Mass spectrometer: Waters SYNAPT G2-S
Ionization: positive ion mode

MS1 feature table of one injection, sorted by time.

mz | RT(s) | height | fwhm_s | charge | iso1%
440.195 | 416 | 2.1e3 | 29 | - | -
317.174 | 416 | 2.1e3 | 25 | - | -
393.223 | 416 | 1.7e3 | 66 | - | -
391.208 | 416 | 1.5e3 | 36 | - | -
539.278 | 416 | 1.4e3 | 17 | - | -
137.133 | 416 | 1.2e3 | 24 | - | -
325.197 | 416 | 9.6e2 | 17 | - | -
375.214 | 416 | 9.4e2 | 37 | - | -
321.257 | 421 | 2.4e3 | 29 | - | -
203.106 | 421 | 1.9e3 | 29 | - | -
365.193 | 421 | 1.7e3 | 22 | - | -
377.229 | 421 | 1.4e3 | 37 | - | -
399.325 | 421 | 1.1e3 | 13 | - | -
173.133 | 425 | 2.9e3 | 78 | - | -
523.248 | 425 | 2.3e3 | 37 | - | -
207.137 | 425 | 2.1e3 | 20 | - | -
189.127 | 425 | 2.0e3 | 66 | - | -
459.196 | 425 | 1.7e3 | 42 | - | -
213.163 | 425 | 1.7e3 | 49 | - | -
143.085 | 425 | 9.5e2 | 32 | - | -
344.188 | 429 | 2.6e3 | 41 | - | -
252.158 | 429 | 2.1e3 | 15 | - | -
166.084 | 429 | 9.5e2 | 32 | - | -
467.221 | 429 | 8.3e2 | 25 | - | -
319.226 | 429 | 5.4e2 | 28 | - | -
483.252 | 433 | 1.8e3 | 20 | - | -
536.248 | 433 | 1.2e3 | 32 | - | -
457.237 | 433 | 5.6e2 | 24 | - | -
114.066 | 433 | 5.6e2 | 93 | - | -
279.231 | 437 | 3.1e3 | 15 | - | -
471.253 | 437 | 1.5e3 | 15 | - | -
337.233 | 437 | 7.1e2 | 20 | - | -
493.239 | 437 | 6.3e2 | 15 | - | -
301.139 | 437 | 4.5e2 | 25 | - | -
281.187 | 441 | 9.2e2 | 32 | - | -
137.963 | 441 | 5.9e2 | 24 | - | -
371.165 | 445 | 2.5e3 | 25 | - | -
495.255 | 445 | 1.3e3 | 24 | - | -
335.185 | 445 | 9.2e2 | 17 | - | -
203.179 | 450 | 2.0e3 | 16 | - | -
379.210 | 450 | 8.2e2 | 16 | - | -
101.964 | 450 | 5.6e2 | 61 | - | -
507.254 | 450 | 4.6e2 | 28 | - | -
361.196 | 453 | 8.6e2 | 37 | - | -
335.182 | 453 | 7.8e2 | 20 | - | -
103.956 | 453 | 6.1e2 | 84 | - | -
201.956 | 453 | 5.7e2 | 56 | - | -
149.023 | 453 | 3.4e2 | 64 | - | -
405.224 | 458 | 2.9e3 | 15 | - | -
245.078 | 458 | 1.9e3 | 15 | - | -
537.300 | 458 | 1.7e3 | 20 | - | -
464.282 | 458 | 8.5e2 | 41 | - | -
261.131 | 458 | 3.3e2 | 72 | - | -
527.315 | 461 | 7.4e2 | 43 | - | -
323.184 | 461 | 6.8e2 | 36 | - | -
465.285 | 461 | 4.4e2 | 20 | - | -
491.260 | 465 | 1.4e3 | 20 | - | -
350.254 | 469 | 2.0e3 | 28 | 1 | 33
421.217 | 469 | 1.5e3 | 20 | - | -
228.268 | 469 | 1.1e3 | 31 | - | -
443.200 | 473 | 7.9e2 | 25 | - | -
184.887 | 473 | 7.0e2 | 88 | - | -
379.247 | 473 | 2.5e2 | 25 | - | -
157.084 | 473 | 2.3e2 | 23 | - | -
199.180 | 478 | 5.3e2 | 79 | - | -
141.066 | 481 | 4.9e2 | 48 | - | -
174.128 | 481 | 4.6e2 | 68 | - | -
143.959 | 486 | 6.0e2 | 88 | - | -
186.186 | 486 | 5.0e2 | 24 | - | -
207.110 | 486 | 4.7e2 | 88 | - | -
215.889 | 486 | 3.7e2 | 51 | - | -
182.962 | 486 | 3.5e2 | 59 | - | -
345.201 | 486 | 3.4e2 | 68 | - | -
230.141 | 486 | 2.2e2 | 40 | - | -
104.954 | 486 | 2.0e2 | 36 | - | -
245.881 | 486 | 2.0e2 | 40 | - | -
138.971 | 486 | 1.8e2 | 23 | - | -
307.187 | 489 | 1.5e3 | 20 | - | -
193.133 | 489 | 7.3e2 | 20 | - | -
351.213 | 489 | 6.5e2 | 20 | - | -
181.072 | 489 | 5.2e2 | 96 | - | -
171.100 | 489 | 4.7e2 | 88 | - | -
167.986 | 489 | 2.5e2 | 44 | - | -
285.186 | 489 | 1.8e2 | 28 | - | -
145.102 | 489 | 1.7e2 | 24 | - | -
115.964 | 493 | 2.7e3 | 125 | - | -
141.983 | 493 | 2.6e3 | 125 | - | -
375.214 | 493 | 2.0e3 | 20 | - | -
133.975 | 493 | 3.1e2 | 61 | - | -
102.954 | 497 | 6.5e2 | 91 | - | -
184.890 | 497 | 6.0e2 | 28 | - | -
143.981 | 497 | 5.1e2 | 40 | - | -
273.094 | 497 | 4.4e2 | 64 | - | -
185.115 | 497 | 3.8e2 | 88 | - | -
144.982 | 497 | 3.1e2 | 48 | - | -
101.958 | 497 | 2.9e2 | 61 | - | -
109.076 | 497 | 2.5e2 | 36 | - | -
241.177 | 501 | 2.0e3 | 20 | - | -
385.177 | 501 | 9.6e2 | 31 | - | -
220.113 | 501 | 5.2e2 | 35 | - | -
